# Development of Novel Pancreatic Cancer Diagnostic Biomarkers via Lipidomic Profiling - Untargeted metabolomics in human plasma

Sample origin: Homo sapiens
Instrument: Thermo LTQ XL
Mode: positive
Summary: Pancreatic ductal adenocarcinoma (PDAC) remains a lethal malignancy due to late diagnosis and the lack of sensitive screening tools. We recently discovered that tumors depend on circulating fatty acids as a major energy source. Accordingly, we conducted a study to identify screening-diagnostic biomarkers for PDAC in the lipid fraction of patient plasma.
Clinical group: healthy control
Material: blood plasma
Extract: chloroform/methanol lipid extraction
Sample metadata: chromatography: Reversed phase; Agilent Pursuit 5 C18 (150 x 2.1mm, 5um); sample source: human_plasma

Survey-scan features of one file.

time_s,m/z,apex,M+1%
35,260.192,6.5e5,-
41,260.193,6.6e5,-
61,121.122,5.1e7,-
62,260.192,7.1e5,-
64,138.906,1.3e6,-
64,162.112,1.8e6,-
64,204.122,1.3e6,-
65,80.947,1.9e6,-
65,203.052,6.0e6,-
66,96.921,1.4e6,-
66,116.070,1.3e6,-
68,281.171,3.0e6,-
70,219.026,2.6e6,-
71,83.046,1.0e7,-
71,90.976,4.7e6,-
71,106.950,1.9e6,-
71,174.937,1.3e6,-
71,140.067,1.3e6,-
72,118.086,3.7e6,-
72,158.963,3.5e6,-
72,226.951,2.7e6,-
72,242.925,1.9e6,-
73,301.140,1.2e7,17
73,317.114,4.2e6,-
75,135.002,2.1e6,-
77,166.086,3.3e6,-
78,132.101,1.0e7,-
78,157.083,2.3e6,-
79,245.135,2.7e6,-
80,414.214,1.2e6,-
82,205.075,2.1e6,-
82,145.017,1.8e6,-
82,399.243,1.1e6,-
87,229.140,5.9e6,-
88,224.185,2.2e6,-
88,163.132,1.3e6,-
88,207.158,5.5e6,-
89,391.229,1.8e6,-
90,359.202,2.2e6,-
97,121.122,4.6e7,-
97,103.111,2.1e7,-
100,61.064,1.5e7,-
101,122.125,3.5e6,-
101,376.258,4.2e7,23
101,393.285,2.7e7,22
101,398.240,9.9e6,22
101,79.075,4.7e6,-
106,104.115,1.6e6,-
112,135.101,1.2e6,-
113,145.017,1.5e6,-
115,286.143,1.5e6,-
122,316.247,1.6e6,-
123,205.074,2.0e6,-
128,189.096,6.1e5,-
132,260.236,4.1e6,-
143,342.263,1.1e6,-
162,302.143,1.5e6,-
167,288.289,5.2e6,-
171,259.190,2.3e7,15
171,281.171,7.4e6,-
171,276.216,2.0e6,-
171,185.117,1.8e6,-
171,313.142,1.6e6,-
171,344.278,1.3e6,-
175,260.237,3.5e6,-
176,279.158,2.4e7,17
176,301.140,9.3e6,17
176,205.085,5.6e6,-
184,393.310,2.6e7,26
184,415.292,1.2e6,-
184,288.289,2.7e6,-
185,290.283,4.0e6,-
189,149.023,4.1e6,-
196,111.116,8.1e6,-
196,199.169,3.7e7,13
196,287.221,3.1e7,18
196,304.247,1.9e7,17
196,309.203,1.4e7,-
207,468.307,3.1e6,-
207,316.320,9.1e5,-
207,135.101,8.8e5,-
209,542.322,1.7e6,-
209,104.115,1.3e6,-
216,494.323,6.4e6,25
216,516.304,8.9e5,-
218,299.257,1.1e6,-
219,135.101,8.6e5,-
222,316.320,2.2e6,-
223,568.337,2.9e6,-
224,544.338,2.5e6,-
228,520.338,1.1e7,29
229,372.310,1.0e6,-
229,214.252,1.1e6,-
230,288.267,1.2e6,-
231,518.319,1.3e6,-
231,135.101,6.6e5,-
235,546.354,1.6e6,-
239,496.337,3.4e7,26
243,522.353,1.8e7,27
245,318.314,1.4e6,-
248,230.247,6.3e6,-
248,316.320,2.8e6,-
249,325.309,8.7e6,21
249,480.343,5.9e6,-
249,343.319,5.7e6,-
249,398.325,1.9e6,-
250,256.262,8.3e6,-
250,301.140,3.8e6,-
250,149.023,2.8e6,-
250,283.262,1.6e6,-
251,279.158,1.8e7,17
252,205.085,3.6e6,-
253,510.354,3.6e6,-
254,365.301,2.1e6,-
255,482.359,4.1e6,-
255,269.225,3.2e6,-
256,282.278,8.4e6,-
257,228.231,1.6e7,16
257,270.278,2.5e6,-
258,346.273,3.0e6,-
258,525.373,1.7e6,-
259,199.168,1.2e6,-
259,508.375,2.0e6,-
261,391.282,1.1e6,-
261,283.274,6.1e6,-
262,374.325,3.8e6,-
262,379.281,3.4e6,-
262,357.299,1.4e6,-
263,546.351,6.3e6,30
263,524.368,1.6e7,28
268,298.309,1.0e7,19
270,325.309,1.6e6,-
271,242.247,4.7e6,-
271,270.278,1.4e7,18
276,424.341,3.4e6,-
277,284.294,9.7e6,18
277,306.276,3.3e6,-
278,413.265,7.7e6,25
279,391.283,4.5e7,26
280,149.023,4.1e6,-
281,473.317,2.0e6,-
282,310.310,2.9e7,23
282,332.291,7.8e6,-
282,371.315,6.2e6,-
283,325.309,1.5e6,-
284,312.325,4.4e6,-
284,298.309,2.5e6,-
286,256.262,3.5e7,18
289,336.325,2.7e6,-
289,311.304,5.5e6,-
290,312.324,1.1e6,-
292,199.168,7.1e5,-
292,282.278,7.3e5,-
294,104.115,5.0e5,-
294,122.125,1.1e6,-
296,326.340,1.1e7,23
297,324.325,1.1e6,-
299,282.278,7.2e5,-
300,270.278,3.1e6,-
301,298.309,1.4e7,19
302,352.356,8.9e5,-
304,301.140,2.5e6,-
304,407.384,2.0e6,-
306,312.325,1.1e6,-
307,360.322,5.2e6,23
308,338.341,4.0e7,25
308,675.675,2.2e6,-
308,457.340,1.3e6,-
309,435.358,1.9e7,27
309,323.233,1.7e6,-
309,98.984,1.1e6,-
312,122.125,9.6e5,-
313,340.356,5.1e6,24
314,366.322,1.3e6,-
315,391.283,1.6e6,-
317,284.294,3.3e7,20
319,298.309,1.1e6,-
320,340.320,6.9e5,-
323,372.292,8.5e5,-
323,199.169,6.3e5,-
323,287.221,5.4e5,-
323,301.140,4.0e6,16
323,400.341,2.7e6,25
323,281.171,7.4e5,-
330,308.294,1.7e6,-
332,242.283,6.3e6,18
335,429.371,7.7e5,-
337,258.278,3.1e7,18
337,536.429,9.5e5,-
337,340.356,1.1e6,-
339,366.372,7.6e5,-
341,426.356,1.9e6,-
341,199.169,5.1e5,-
343,675.541,1.1e6,-
349,442.352,1.6e6,-
349,701.556,1.4e6,42
354,391.283,5.0e5,-
355,302.143,4.0e5,-
359,209.051,3.7e5,-
360,689.557,5.0e5,-
360,287.221,3.4e5,-
360,135.101,4.3e5,-
364,494.564,4.4e5,-
366,780.552,6.8e5,52
372,260.193,2.1e5,-
372,281.171,2.4e5,-
373,756.552,2.9e5,-
375,663.451,7.7e5,44
376,703.572,2.5e6,41
382,806.566,5.4e5,54
384,379.353,1.6e6,21
385,732.551,2.9e5,-
389,782.567,7.3e5,47
390,301.140,1.4e5,-
393,808.582,1.3e5,-
393,760.573,1.2e5,-
394,758.566,1.1e6,-
396,759.570,5.2e5,-
402,195.035,1.7e5,-
402,258.278,1.5e6,16
402,301.140,6.7e5,-
402,209.051,2.3e5,-
402,281.171,1.8e5,-
404,272.294,2.0e5,-
405,808.583,2.1e5,-
411,452.480,2.3e5,-
412,784.582,1.5e6,-
412,786.589,1.8e5,-
413,785.586,6.9e5,-
414,810.597,4.4e5,-
414,369.350,2.8e6,29
416,742.571,6.0e5,-
416,121.122,8.5e6,-
416,768.587,1.2e6,52
418,279.158,4.4e6,17
418,205.085,8.3e5,-
418,391.282,3.9e5,-
418,794.604,3.3e5,-
418,259.189,1.4e6,-
418,301.140,1.0e6,-
418,149.023,7.5e5,-
418,199.168,3.0e5,-
419,272.294,3.1e5,-
419,209.051,2.3e5,-
422,834.599,2.1e5,-
428,760.583,1.0e6,44
435,810.599,3.7e5,51
436,301.140,7.3e5,-
436,281.171,2.1e5,-
436,83.046,1.9e5,-
445,786.598,7.8e5,47
450,149.023,1.2e6,-
451,279.158,7.5e6,18
451,205.085,1.6e6,-
451,301.140,1.1e6,-
451,391.283,5.4e5,-
451,272.294,3.0e5,-
455,812.614,5.1e5,58
463,480.512,2.4e6,31
466,281.171,5.1e5,-
466,279.158,9.5e6,17
466,259.189,2.8e6,15
466,301.140,2.6e6,15
466,205.085,1.8e6,-
466,258.278,1.7e6,-
466,391.283,6.8e5,-
466,287.221,4.3e5,-
466,135.101,4.0e5,-
467,149.023,1.5e6,-
467,199.168,4.7e5,-
470,304.247,3.9e5,-
481,788.615,4.6e5,52
489,271.318,3.0e5,-
490,270.315,1.7e6,-
496,135.101,4.0e5,-
502,564.460,6.5e5,-
502,286.309,1.6e7,20
514,199.168,3.6e5,-
522,508.543,3.2e6,40
526,391.283,6.9e5,-
535,301.140,5.8e6,18
535,309.203,4.6e5,-
536,281.171,1.2e6,-
537,157.083,4.5e5,-
540,463.447,5.3e6,29
543,787.666,3.9e5,-
545,813.682,5.3e5,-
549,260.192,3.5e5,-
556,199.169,3.9e5,-
557,122.125,4.5e5,-
570,83.046,4.6e5,-
570,122.125,4.0e5,-
571,199.168,4.0e5,-
578,258.278,2.7e6,-
595,83.046,5.0e5,-
602,536.574,1.4e6,38
612,413.265,4.2e5,-
616,83.046,4.6e5,-
622,83.046,5.2e5,-
630,122.125,4.3e5,-
640,83.046,5.5e5,-
642,287.301,7.7e5,-
655,287.313,9.2e5,-
670,287.312,7.3e5,-
677,287.302,8.3e5,-
688,287.302,8.8e5,-
692,304.248,3.7e5,-
702,185.092,3.9e5,-
706,122.125,4.9e5,-
709,199.169,4.3e5,-
713,287.313,8.6e5,-
713,185.092,3.8e5,-
717,287.301,8.4e5,-
733,185.092,3.7e5,-
744,122.125,4.5e5,-
756,260.192,3.2e5,-
769,304.247,3.5e5,-
771,260.192,3.2e5,-
784,260.193,3.5e5,-
796,304.247,3.7e5,-
802,533.524,1.3e6,31
816,199.169,4.6e5,-
816,260.192,3.6e5,-
825,304.247,3.8e5,-
825,279.158,1.0e7,16
825,205.085,1.9e6,-
861,302.143,1.7e6,-
861,304.247,3.9e5,-
869,149.023,1.8e6,-
869,287.220,4.4e5,-
869,260.192,3.3e5,-
869,413.265,5.2e5,-
878,391.283,8.1e5,-
878,260.192,3.4e5,-
881,304.247,3.9e5,-
893,135.101,3.3e5,-
894,260.192,3.4e5,-
904,304.247,3.9e5,-
910,135.101,3.1e5,-
911,260.193,3.4e5,-
913,122.125,5.0e5,-
917,260.193,3.2e5,-
922,135.101,3.0e5,-
923,369.350,6.1e5,-
927,260.193,3.0e5,-
928,135.101,3.1e5,-
938,260.193,3.0e5,-
947,260.193,3.4e5,-
950,304.247,3.5e5,-
964,304.247,4.1e5,-
970,304.247,3.4e5,-
980,122.125,4.6e5,-
983,413.265,5.7e5,-
985,304.248,4.0e5,-
985,301.140,1.0e7,-
985,309.203,7.7e5,-
992,260.193,3.3e5,-
1012,209.051,9.1e5,-
1013,281.171,1.9e6,-
1013,143.045,3.4e5,-
1029,185.092,5.5e5,-
1037,195.035,5.9e5,-
1037,466.533,1.3e6,35
1051,226.951,2.6e6,-
1051,158.963,2.4e6,-
1051,90.976,2.4e6,-
1051,157.083,9.4e5,-
1051,294.938,5.6e5,-
1052,83.046,4.2e6,-
1052,118.122,7.0e5,-
1054,104.115,7.6e5,-
1060,191.094,4.7e6,-
1060,259.020,3.1e6,-
1061,189.097,3.3e7,10
1061,205.074,2.9e7,7
1061,145.017,2.3e7,-
1061,129.039,7.6e6,-
1061,161.065,7.1e6,-
1061,191.022,5.0e6,-
1061,177.043,2.9e6,-
1061,274.974,1.8e6,-
1061,303.077,1.6e6,-
1068,83.046,8.1e5,-
1080,121.122,4.0e7,-
1081,260.192,5.0e5,-
1085,121.122,3.9e7,-
1090,260.192,4.6e5,-
1091,121.122,4.0e7,-
1091,191.022,4.8e5,-
1100,316.308,6.5e5,-
1101,121.122,4.1e7,-
1107,121.122,4.0e7,-
1110,121.122,3.9e7,-
1119,121.122,3.9e7,-
1124,121.122,3.9e7,-
1129,260.192,4.8e5,-
1143,121.122,4.4e7,-
1148,260.192,4.9e5,-
1158,260.192,5.3e5,-
1165,121.122,4.3e7,-
1178,302.143,6.4e5,-
1186,302.143,6.1e5,-
